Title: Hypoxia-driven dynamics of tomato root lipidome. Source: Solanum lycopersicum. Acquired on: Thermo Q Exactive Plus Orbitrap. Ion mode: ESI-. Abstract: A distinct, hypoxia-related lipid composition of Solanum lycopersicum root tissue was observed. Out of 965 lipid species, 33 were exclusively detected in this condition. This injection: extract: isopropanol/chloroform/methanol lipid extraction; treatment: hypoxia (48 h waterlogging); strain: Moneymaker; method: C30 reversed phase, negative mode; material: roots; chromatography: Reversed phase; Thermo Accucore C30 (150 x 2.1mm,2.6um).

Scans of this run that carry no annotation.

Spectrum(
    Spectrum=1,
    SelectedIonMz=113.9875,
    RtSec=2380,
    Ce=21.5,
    peaks=[
    (54.0494,83),
    (68.9941,999),
    (69.9975,758),
    (91.9496,89),
    (92.0178,83),
    (97.0106,84),
    (97.9297,633),
    (113.9876,136)
]
)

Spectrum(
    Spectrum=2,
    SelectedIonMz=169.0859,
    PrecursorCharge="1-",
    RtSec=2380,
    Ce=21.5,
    peaks=[
    (53.5837,63),
    (67.2449,63),
    (71.2128,280),
    (71.2169,171),
    (89.7435,61),
    (125.0959,999),
    (152.6293,63),
    (162.7821,61),
    (169.0859,321)
]
)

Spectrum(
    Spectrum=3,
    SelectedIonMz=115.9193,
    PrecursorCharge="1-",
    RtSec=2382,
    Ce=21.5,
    peaks=[
    (70.8879,21),
    (99.9242,107),
    (115.9193,999)
]
)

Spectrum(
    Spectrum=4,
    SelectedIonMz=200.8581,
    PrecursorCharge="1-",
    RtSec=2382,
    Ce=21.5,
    peaks=[
    (99.9242,70),
    (200.8583,999)
]
)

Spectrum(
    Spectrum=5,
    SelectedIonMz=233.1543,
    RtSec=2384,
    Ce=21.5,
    peaks=[
    (188.9411,22),
    (216.9682,19),
    (233.1542,999)
]
)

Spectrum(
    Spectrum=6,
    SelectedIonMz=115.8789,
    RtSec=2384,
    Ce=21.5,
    peaks=[
    (99.9242,999),
    (115.8774,64)
]
)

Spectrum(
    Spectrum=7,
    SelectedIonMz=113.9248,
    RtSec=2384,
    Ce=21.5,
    peaks=[
    (68.9941,138),
    (69.9975,132),
    (97.9299,91),
    (113.9248,999)
]
)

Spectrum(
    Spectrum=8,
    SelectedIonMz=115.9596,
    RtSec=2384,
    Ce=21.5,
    peaks=[
    (99.9242,999)
]
)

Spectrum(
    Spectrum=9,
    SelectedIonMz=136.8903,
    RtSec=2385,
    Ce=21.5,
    peaks=[
    (51.9770,24),
    (55.0631,27),
    (93.0329,56),
    (93.0444,31),
    (136.8905,999)
]
)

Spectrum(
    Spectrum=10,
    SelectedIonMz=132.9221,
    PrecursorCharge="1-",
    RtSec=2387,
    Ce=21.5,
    peaks=[
    (100.9320,64),
    (115.9193,999),
    (116.9195,47),
    (132.9221,208)
]
)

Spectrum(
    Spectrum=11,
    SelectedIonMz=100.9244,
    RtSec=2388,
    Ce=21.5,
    peaks=[
    (71.1039,62),
    (100.9245,999)
]
)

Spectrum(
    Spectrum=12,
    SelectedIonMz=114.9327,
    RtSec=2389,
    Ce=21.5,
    peaks=[
    (68.9942,46),
    (97.9298,76),
    (99.9242,684),
    (114.9327,999)
]
)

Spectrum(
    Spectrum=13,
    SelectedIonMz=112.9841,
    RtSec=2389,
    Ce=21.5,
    peaks=[
    (68.9942,999),
    (112.9841,108)
]
)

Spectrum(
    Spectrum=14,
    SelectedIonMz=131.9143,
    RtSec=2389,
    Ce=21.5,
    peaks=[
    (99.9241,91),
    (100.9321,76),
    (115.9193,999)
]
)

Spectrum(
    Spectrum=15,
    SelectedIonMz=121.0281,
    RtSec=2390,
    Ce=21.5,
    peaks=[
    (62.7776,43),
    (71.2130,165),
    (71.2168,93),
    (114.8868,50),
    (121.0280,999)
]
)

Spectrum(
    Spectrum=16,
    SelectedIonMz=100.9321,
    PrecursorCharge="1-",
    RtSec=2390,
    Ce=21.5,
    peaks=[
    (70.5925,38),
    (100.9321,999)
]
)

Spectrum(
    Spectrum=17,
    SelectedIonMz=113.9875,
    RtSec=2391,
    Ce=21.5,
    peaks=[
    (68.9941,999),
    (69.9975,653),
    (97.9298,655),
    (113.9875,146)
]
)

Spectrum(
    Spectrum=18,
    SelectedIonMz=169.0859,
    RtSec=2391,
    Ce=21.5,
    peaks=[
    (66.0795,76),
    (71.0485,79),
    (77.0150,59),
    (125.0958,999),
    (169.0862,260)
]
)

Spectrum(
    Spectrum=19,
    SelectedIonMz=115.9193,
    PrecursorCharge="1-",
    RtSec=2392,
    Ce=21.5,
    peaks=[
    (70.0266,36),
    (99.9242,103),
    (115.9192,999)
]
)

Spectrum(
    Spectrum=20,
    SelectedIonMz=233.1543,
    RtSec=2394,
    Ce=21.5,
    peaks=[
    (53.7975,18),
    (56.6064,17),
    (68.4526,17),
    (71.2131,67),
    (71.2172,36),
    (109.2309,15),
    (127.1936,18),
    (135.3455,19),
    (142.4686,20),
    (233.1543,999)
]
)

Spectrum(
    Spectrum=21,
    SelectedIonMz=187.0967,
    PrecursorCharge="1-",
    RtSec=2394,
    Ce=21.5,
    peaks=[
    (97.9300,55),
    (98.9376,45),
    (99.9242,62),
    (113.9249,120),
    (125.0959,505),
    (142.8966,39),
    (143.8978,58),
    (158.8925,61),
    (159.8930,105),
    (187.0967,999)
]
)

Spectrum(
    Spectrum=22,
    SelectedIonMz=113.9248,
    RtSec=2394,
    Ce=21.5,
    peaks=[
    (68.9942,144),
    (69.9975,123),
    (70.9239,70),
    (83.9507,13),
    (97.9297,103),
    (113.9248,999)
]
)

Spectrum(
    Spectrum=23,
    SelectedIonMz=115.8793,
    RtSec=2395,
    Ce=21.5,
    peaks=[
    (70.6393,156),
    (99.9243,999)
]
)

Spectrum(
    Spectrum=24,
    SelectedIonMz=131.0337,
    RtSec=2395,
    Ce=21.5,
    peaks=[
    (87.0437,195),
    (99.9245,381),
    (113.9248,999),
    (124.0501,63),
    (126.9200,65),
    (131.0340,87)
]
)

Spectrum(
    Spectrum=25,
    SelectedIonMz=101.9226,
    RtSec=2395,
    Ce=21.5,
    peaks=[
    (99.9242,999),
    (101.9225,407)
]
)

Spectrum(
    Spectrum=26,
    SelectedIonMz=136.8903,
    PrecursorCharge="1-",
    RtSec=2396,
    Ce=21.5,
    peaks=[
    (93.0331,59),
    (93.0440,25),
    (136.8904,999)
]
)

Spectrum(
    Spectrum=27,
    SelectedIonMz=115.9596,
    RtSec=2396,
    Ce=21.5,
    peaks=[
    (99.9242,999),
    (115.9618,54)
]
)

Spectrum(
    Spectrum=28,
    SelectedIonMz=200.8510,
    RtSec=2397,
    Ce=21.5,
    peaks=[
    (99.9242,999)
]
)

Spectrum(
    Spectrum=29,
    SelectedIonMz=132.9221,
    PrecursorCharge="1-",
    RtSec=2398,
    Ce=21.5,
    peaks=[
    (100.9320,66),
    (115.9193,999),
    (116.9193,52),
    (132.9221,197)
]
)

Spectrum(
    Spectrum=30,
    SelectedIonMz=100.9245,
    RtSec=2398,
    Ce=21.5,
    peaks=[
    (99.9242,342),
    (100.8951,6),
    (100.9019,11),
    (100.9245,336),
    (100.9321,999),
    (101.0231,6)
]
)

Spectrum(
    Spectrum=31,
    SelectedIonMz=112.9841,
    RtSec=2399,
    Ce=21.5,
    peaks=[
    (68.9942,999),
    (112.9841,102)
]
)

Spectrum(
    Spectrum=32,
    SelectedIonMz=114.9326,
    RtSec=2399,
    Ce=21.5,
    peaks=[
    (53.8944,20),
    (68.9942,54),
    (71.0486,23),
    (97.9298,82),
    (99.9243,663),
    (114.9327,999)
]
)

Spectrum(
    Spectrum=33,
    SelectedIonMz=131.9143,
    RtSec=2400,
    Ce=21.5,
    peaks=[
    (99.9243,123),
    (100.9321,47),
    (115.9193,999)
]
)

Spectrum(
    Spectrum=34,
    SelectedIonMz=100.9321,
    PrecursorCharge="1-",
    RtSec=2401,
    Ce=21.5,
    peaks=[
    (68.0916,6),
    (100.9321,999)
]
)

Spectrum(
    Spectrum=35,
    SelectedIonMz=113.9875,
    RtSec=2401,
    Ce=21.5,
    peaks=[
    (68.9942,999),
    (69.9976,696),
    (97.9299,771),
    (113.9879,153)
]
)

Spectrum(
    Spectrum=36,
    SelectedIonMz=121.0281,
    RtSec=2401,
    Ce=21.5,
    peaks=[
    (71.9136,50),
    (121.0281,999)
]
)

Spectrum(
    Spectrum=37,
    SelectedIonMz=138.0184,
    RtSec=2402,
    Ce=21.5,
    peaks=[
    (107.1016,90),
    (108.0204,163),
    (138.0183,999)
]
)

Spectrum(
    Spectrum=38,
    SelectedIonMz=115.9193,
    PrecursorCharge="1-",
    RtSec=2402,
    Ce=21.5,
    peaks=[
    (70.0262,28),
    (70.0305,11),
    (99.9243,113),
    (115.9193,999)
]
)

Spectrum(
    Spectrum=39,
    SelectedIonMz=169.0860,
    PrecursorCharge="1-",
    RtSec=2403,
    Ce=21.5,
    peaks=[
    (55.0361,95),
    (123.1441,95),
    (125.0596,125),
    (125.0957,999),
    (169.0858,394)
]
)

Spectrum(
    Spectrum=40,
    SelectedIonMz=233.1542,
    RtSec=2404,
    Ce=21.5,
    peaks=[
    (112.9470,21),
    (133.1089,17),
    (188.9422,31),
    (192.1043,19),
    (221.8809,17),
    (233.1543,999)
]
)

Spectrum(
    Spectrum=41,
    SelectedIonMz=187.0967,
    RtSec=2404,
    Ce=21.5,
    peaks=[
    (63.0585,43),
    (97.9296,52),
    (99.0874,51),
    (99.9243,59),
    (113.9248,142),
    (125.0960,461),
    (158.8921,81),
    (159.8935,82),
    (187.0967,999)
]
)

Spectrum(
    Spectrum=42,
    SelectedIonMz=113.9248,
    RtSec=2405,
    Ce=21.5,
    peaks=[
    (68.9942,149),
    (69.9975,130),
    (71.9454,14),
    (97.9298,117),
    (113.9248,999)
]
)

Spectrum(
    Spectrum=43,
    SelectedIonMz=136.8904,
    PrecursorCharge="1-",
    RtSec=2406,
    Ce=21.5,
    peaks=[
    (70.0410,265),
    (74.9512,21),
    (93.0330,79),
    (136.8904,999)
]
)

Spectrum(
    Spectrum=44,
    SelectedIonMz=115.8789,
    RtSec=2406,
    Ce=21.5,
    peaks=[
    (70.6400,162),
    (99.9243,999),
    (115.8787,66)
]
)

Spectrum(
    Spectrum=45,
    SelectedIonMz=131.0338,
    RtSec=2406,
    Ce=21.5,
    peaks=[
    (85.0648,83),
    (87.0437,215),
    (99.9246,484),
    (113.9248,999),
    (131.0339,123)
]
)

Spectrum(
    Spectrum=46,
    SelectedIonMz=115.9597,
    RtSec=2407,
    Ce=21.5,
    peaks=[
    (70.1894,97),
    (70.1937,121),
    (99.9243,999),
    (115.9622,52)
]
)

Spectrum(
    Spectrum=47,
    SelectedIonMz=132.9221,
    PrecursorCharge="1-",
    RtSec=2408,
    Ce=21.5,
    peaks=[
    (100.9321,81),
    (115.9193,999),
    (116.9194,41),
    (132.9221,223)
]
)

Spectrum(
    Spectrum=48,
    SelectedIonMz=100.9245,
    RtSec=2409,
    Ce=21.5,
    peaks=[
    (99.9243,361),
    (100.9245,350),
    (100.9321,999),
    (100.9659,5)
]
)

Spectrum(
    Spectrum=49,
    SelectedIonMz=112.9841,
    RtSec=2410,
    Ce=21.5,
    peaks=[
    (68.9942,999),
    (112.9842,99)
]
)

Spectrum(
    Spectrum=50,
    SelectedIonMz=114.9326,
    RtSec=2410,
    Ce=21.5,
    peaks=[
    (68.9942,106),
    (69.9043,247),
    (97.9297,96),
    (99.9242,701),
    (114.9326,999)
]
)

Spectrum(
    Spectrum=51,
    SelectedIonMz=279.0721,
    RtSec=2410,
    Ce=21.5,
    peaks=[
    (52.9931,150),
    (85.0279,182),
    (86.1016,157),
    (99.0070,334),
    (102.9300,146),
    (115.8434,148),
    (129.0181,999),
    (173.0085,161),
    (178.9601,139),
    (253.2480,151)
]
)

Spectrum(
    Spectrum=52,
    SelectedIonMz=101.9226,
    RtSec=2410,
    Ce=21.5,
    peaks=[
    (99.9243,999),
    (101.9226,424)
]
)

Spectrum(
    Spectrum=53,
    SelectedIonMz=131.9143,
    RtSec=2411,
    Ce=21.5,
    peaks=[
    (99.9243,115),
    (100.9322,63),
    (115.9193,999)
]
)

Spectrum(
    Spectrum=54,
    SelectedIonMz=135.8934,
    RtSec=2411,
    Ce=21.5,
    peaks=[
    (51.9134,56),
    (63.0480,50),
    (63.0828,50),
    (89.1009,50),
    (99.9242,113),
    (135.8934,999)
]
)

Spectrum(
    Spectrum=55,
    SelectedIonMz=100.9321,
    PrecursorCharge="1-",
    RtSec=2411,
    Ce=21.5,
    peaks=[
    (99.9242,405),
    (100.9245,387),
    (100.9321,999),
    (100.9665,6)
]
)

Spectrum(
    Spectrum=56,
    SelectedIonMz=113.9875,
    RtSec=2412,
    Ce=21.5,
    peaks=[
    (68.9942,999),
    (69.9976,665),
    (97.9298,561),
    (113.9877,155)
]
)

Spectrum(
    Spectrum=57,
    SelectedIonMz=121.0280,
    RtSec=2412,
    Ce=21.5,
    peaks=[
    (52.9743,44),
    (68.3549,45),
    (71.2123,200),
    (71.2162,88),
    (74.5193,46),
    (121.0282,999)
]
)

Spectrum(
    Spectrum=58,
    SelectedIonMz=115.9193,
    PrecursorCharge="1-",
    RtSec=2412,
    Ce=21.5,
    peaks=[
    (99.9242,94),
    (115.9193,999)
]
)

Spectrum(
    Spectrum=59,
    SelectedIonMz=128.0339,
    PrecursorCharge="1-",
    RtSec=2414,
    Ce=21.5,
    peaks=[
    (51.8355,149),
    (66.2723,171),
    (68.9991,190),
    (70.9042,999),
    (107.3987,166),
    (128.0336,958)
]
)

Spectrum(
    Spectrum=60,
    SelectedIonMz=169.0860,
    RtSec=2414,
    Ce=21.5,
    peaks=[
    (71.0486,144),
    (125.0958,999),
    (134.8935,243),
    (163.1929,82),
    (169.0856,302)
]
)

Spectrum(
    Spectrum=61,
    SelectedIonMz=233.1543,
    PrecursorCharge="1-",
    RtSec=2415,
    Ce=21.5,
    peaks=[
    (76.0240,16),
    (95.9555,18),
    (205.1098,19),
    (233.1542,999)
]
)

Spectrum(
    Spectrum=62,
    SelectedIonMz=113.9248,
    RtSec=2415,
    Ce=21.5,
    peaks=[
    (56.9952,16),
    (67.8999,14),
    (68.9942,178),
    (69.9975,132),
    (81.1161,16),
    (97.9296,105),
    (113.9248,999)
]
)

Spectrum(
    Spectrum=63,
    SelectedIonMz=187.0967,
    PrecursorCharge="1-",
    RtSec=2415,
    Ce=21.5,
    peaks=[
    (83.0252,37),
    (97.9296,46),
    (98.9376,50),
    (113.9249,93),
    (125.0959,485),
    (158.8925,97),
    (159.8925,71),
    (187.0968,999)
]
)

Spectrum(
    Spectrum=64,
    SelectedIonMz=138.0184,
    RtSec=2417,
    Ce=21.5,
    peaks=[
    (71.2128,330),
    (71.2167,223),
    (77.8683,82),
    (87.4074,94),
    (95.5734,94),
    (109.2192,93),
    (132.4257,99),
    (138.0186,999)
]
)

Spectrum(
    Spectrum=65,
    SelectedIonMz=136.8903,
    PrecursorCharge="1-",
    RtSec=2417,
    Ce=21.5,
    peaks=[
    (70.0392,113),
    (70.0436,106),
    (93.0330,40),
    (93.0443,46),
    (136.8904,999)
]
)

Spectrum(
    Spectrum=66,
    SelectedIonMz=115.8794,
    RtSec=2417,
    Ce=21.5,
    peaks=[
    (99.9243,999),
    (115.8788,77)
]
)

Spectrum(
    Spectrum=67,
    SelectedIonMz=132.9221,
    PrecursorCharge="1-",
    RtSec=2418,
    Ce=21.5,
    peaks=[
    (100.9322,62),
    (115.9193,999),
    (116.9195,40),
    (132.9221,197)
]
)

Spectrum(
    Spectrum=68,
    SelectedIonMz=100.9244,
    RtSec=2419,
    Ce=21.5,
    peaks=[
    (71.0356,74),
    (83.9292,18),
    (100.9245,999)
]
)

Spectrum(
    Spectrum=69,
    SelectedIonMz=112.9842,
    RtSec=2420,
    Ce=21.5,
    peaks=[
    (68.9942,999),
    (112.9842,105)
]
)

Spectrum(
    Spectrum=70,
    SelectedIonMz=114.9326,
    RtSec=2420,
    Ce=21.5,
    peaks=[
    (68.9942,45),
    (70.9040,99),
    (97.9298,90),
    (99.9243,664),
    (114.9326,999)
]
)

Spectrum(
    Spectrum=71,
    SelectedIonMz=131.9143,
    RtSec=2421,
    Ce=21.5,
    peaks=[
    (99.9244,125),
    (100.9321,55),
    (115.9193,999)
]
)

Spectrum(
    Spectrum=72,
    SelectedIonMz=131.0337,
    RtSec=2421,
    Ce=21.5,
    peaks=[
    (87.0436,210),
    (99.9241,417),
    (113.9247,999),
    (131.0338,92)
]
)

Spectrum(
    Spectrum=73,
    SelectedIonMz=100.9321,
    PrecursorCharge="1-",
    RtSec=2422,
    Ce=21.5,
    peaks=[
    (83.9287,5),
    (100.9321,999)
]
)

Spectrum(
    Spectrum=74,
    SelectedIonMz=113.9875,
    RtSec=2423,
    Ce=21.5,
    peaks=[
    (68.0578,130),
    (68.9941,999),
    (69.9975,843),
    (97.9298,878),
    (113.9872,326)
]
)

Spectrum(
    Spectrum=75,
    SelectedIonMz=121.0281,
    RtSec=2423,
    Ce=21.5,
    peaks=[
    (53.1144,49),
    (58.1168,51),
    (71.2121,193),
    (71.2160,114),
    (98.2850,59),
    (121.0281,999)
]
)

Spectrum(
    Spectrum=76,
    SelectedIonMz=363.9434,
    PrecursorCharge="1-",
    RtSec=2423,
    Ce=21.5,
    peaks=[
    (53.0224,184),
    (100.9322,366),
    (115.9194,412),
    (116.0743,173),
    (136.8216,174),
    (144.9224,999)
]
)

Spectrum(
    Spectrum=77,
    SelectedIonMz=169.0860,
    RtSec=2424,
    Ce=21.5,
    peaks=[
    (71.0485,67),
    (106.1127,82),
    (125.0958,999),
    (169.0859,279)
]
)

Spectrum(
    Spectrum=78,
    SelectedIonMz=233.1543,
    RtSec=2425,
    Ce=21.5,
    peaks=[
    (63.9603,19),
    (76.0167,21),
    (83.0487,24),
    (233.1543,999)
]
)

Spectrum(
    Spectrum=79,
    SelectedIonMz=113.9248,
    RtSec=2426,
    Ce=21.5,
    peaks=[
    (68.9364,15),
    (68.9942,180),
    (69.9975,140),
    (97.9299,116),
    (113.9249,999)
]
)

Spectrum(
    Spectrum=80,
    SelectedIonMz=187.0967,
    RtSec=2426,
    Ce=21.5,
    peaks=[
    (98.9376,66),
    (99.9244,103),
    (113.9247,163),
    (125.0958,445),
    (133.9582,55),
    (158.8922,96),
    (159.8922,97),
    (187.0967,999)
]
)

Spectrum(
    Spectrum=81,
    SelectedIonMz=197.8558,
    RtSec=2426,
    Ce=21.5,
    peaks=[
    (53.7119,41),
    (69.8214,455),
    (69.8255,112),
    (97.2638,45),
    (197.8560,999)
]
)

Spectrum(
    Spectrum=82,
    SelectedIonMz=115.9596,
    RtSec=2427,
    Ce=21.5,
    peaks=[
    (99.9243,999),
    (115.9606,60)
]
)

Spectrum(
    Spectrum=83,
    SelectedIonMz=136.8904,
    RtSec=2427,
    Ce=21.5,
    peaks=[
    (59.9738,29),
    (93.0332,75),
    (93.0441,35),
    (136.8905,999)
]
)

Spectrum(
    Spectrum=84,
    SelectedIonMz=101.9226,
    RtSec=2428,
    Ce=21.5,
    peaks=[
    (99.9243,999),
    (101.9226,379)
]
)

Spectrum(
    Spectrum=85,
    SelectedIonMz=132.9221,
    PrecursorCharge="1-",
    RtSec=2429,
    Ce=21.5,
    peaks=[
    (100.9322,61),
    (115.9193,999),
    (116.9197,44),
    (132.9221,212)
]
)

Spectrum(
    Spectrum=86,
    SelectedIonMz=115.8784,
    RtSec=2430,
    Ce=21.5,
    peaks=[
    (99.9242,999)
]
)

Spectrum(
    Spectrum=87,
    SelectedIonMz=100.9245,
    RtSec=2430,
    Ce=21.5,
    peaks=[
    (71.0345,89),
    (98.0735,18),
    (100.9245,999)
]
)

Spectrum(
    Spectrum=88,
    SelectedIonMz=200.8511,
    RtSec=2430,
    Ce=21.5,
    peaks=[
    (99.9243,999)
]
)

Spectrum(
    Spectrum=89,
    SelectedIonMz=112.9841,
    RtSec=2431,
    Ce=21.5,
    peaks=[
    (68.9942,999),
    (112.9841,100)
]
)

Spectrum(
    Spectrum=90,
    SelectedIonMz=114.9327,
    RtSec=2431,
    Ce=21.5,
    peaks=[
    (68.9942,66),
    (97.9297,86),
    (99.9243,790),
    (114.9326,999)
]
)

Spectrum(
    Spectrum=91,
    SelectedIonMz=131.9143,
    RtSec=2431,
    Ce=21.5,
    peaks=[
    (70.8367,71),
    (99.9243,130),
    (100.9321,60),
    (115.9193,999)
]
)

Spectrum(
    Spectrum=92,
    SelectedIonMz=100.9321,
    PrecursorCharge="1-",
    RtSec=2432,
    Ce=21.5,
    peaks=[
    (69.0877,6),
    (83.9291,9),
    (100.9321,999)
]
)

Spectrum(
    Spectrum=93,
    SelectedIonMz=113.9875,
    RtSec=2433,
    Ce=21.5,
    peaks=[
    (68.9942,999),
    (69.9976,746),
    (97.9298,638),
    (113.9876,160)
]
)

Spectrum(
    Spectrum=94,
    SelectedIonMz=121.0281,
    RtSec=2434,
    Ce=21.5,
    peaks=[
    (50.9705,39),
    (73.0423,44),
    (110.8990,35),
    (121.0281,999)
]
)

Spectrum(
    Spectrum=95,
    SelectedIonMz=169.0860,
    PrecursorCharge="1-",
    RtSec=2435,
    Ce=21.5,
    peaks=[
    (125.0957,999),
    (134.8935,113),
    (169.0855,488)
]
)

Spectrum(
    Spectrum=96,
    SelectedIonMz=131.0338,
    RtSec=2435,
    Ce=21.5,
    peaks=[
    (69.9020,455),
    (69.9064,663),
    (87.0437,155),
    (99.9242,484),
    (113.9248,999)
]
)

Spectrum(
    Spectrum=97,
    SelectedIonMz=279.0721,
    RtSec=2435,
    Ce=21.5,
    peaks=[
    (68.0208,834),
    (71.9141,911),
    (147.8510,926),
    (230.7543,999)
]
)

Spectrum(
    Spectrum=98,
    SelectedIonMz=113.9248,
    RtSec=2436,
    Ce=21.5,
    peaks=[
    (68.9942,165),
    (69.9975,115),
    (97.9297,100),
    (113.9248,999)
]
)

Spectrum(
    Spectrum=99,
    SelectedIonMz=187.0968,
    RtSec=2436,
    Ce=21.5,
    peaks=[
    (97.9295,47),
    (98.9379,58),
    (113.9248,146),
    (125.0958,434),
    (134.0283,38),
    (143.8973,58),
    (159.8919,45),
    (187.0968,999)
]
)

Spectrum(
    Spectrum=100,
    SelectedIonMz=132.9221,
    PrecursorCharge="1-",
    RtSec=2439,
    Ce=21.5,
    peaks=[
    (100.9320,58),
    (115.9193,999),
    (116.9195,31),
    (132.9221,190)
]
)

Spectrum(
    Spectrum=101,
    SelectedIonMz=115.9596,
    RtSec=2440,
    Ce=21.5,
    peaks=[
    (99.9242,999)
]
)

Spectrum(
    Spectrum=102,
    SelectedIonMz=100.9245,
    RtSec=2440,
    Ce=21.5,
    peaks=[
    (99.9243,356),
    (100.8964,7),
    (100.9245,382),
    (100.9321,999)
]
)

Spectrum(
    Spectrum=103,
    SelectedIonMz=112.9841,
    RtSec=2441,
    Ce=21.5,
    peaks=[
    (68.9942,999),
    (112.9841,98)
]
)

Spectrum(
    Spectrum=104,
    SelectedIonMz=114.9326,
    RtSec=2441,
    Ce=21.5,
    peaks=[
    (68.9941,83),
    (97.9295,115),
    (99.9243,747),
    (114.9326,999)
]
)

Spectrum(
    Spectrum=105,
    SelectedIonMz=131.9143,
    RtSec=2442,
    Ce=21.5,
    peaks=[
    (99.9243,119),
    (100.9322,61),
    (115.9193,999)
]
)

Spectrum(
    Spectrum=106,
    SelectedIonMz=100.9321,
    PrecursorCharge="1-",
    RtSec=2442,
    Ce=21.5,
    peaks=[
    (99.9243,368),
    (100.8986,9),
    (100.9245,395),
    (100.9321,999),
    (100.9619,7)
]
)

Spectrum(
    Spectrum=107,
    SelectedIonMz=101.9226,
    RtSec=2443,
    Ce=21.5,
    peaks=[
    (99.9242,999),
    (101.9227,382)
]
)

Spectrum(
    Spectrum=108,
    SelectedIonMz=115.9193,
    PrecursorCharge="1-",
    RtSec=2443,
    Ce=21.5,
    peaks=[
    (70.0253,14),
    (70.0296,24),
    (99.9242,110),
    (115.9193,999)
]
)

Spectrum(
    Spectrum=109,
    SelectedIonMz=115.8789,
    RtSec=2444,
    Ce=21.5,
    peaks=[
    (99.9242,999)
]
)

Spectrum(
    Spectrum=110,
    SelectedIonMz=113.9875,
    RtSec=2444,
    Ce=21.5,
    peaks=[
    (68.9940,890),
    (69.9976,999),
    (93.9219,115),
    (97.9298,756),
    (113.9879,124)
]
)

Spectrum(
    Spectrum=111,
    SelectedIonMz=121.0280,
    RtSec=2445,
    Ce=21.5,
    peaks=[
    (58.9401,42),
    (62.5065,39),
    (65.4796,42),
    (71.2068,47),
    (71.2142,179),
    (71.2177,66),
    (107.6981,43),
    (116.4891,44),
    (121.0281,999)
]
)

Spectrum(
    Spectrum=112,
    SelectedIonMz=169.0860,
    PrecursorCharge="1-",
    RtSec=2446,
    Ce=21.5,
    peaks=[
    (71.0331,136),
    (71.0372,200),
    (71.0485,98),
    (76.0209,60),
    (125.0957,999),
    (169.0862,300)
]
)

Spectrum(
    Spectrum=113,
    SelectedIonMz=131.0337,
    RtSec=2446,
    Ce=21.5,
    peaks=[
    (82.0688,65),
    (87.0438,178),
    (99.9241,473),
    (113.9248,999),
    (131.0339,115)
]
)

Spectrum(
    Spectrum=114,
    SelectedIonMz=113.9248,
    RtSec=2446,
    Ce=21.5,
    peaks=[
    (52.0683,17),
    (68.9943,171),
    (69.9975,144),
    (97.9298,112),
    (113.9248,999)
]
)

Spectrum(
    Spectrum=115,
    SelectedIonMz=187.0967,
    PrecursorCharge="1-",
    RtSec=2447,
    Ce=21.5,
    peaks=[
    (99.9244,14),
    (113.9248,32),
    (125.0959,444),
    (126.0994,19),
    (158.8917,17),
    (159.8922,16),
    (169.0862,18),
    (187.0967,999)
]
)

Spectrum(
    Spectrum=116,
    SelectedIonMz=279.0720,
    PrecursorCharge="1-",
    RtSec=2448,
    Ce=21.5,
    peaks=[
    (71.0683,937),
    (99.0074,324),
    (129.0180,999)
]
)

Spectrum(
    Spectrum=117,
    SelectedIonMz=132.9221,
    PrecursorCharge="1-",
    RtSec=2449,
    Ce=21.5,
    peaks=[
    (100.9321,64),
    (115.9193,999),
    (116.9195,48),
    (132.9221,199)
]
)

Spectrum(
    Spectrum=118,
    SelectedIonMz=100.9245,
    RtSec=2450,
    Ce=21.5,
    peaks=[
    (94.9764,13),
    (100.9245,999)
]
)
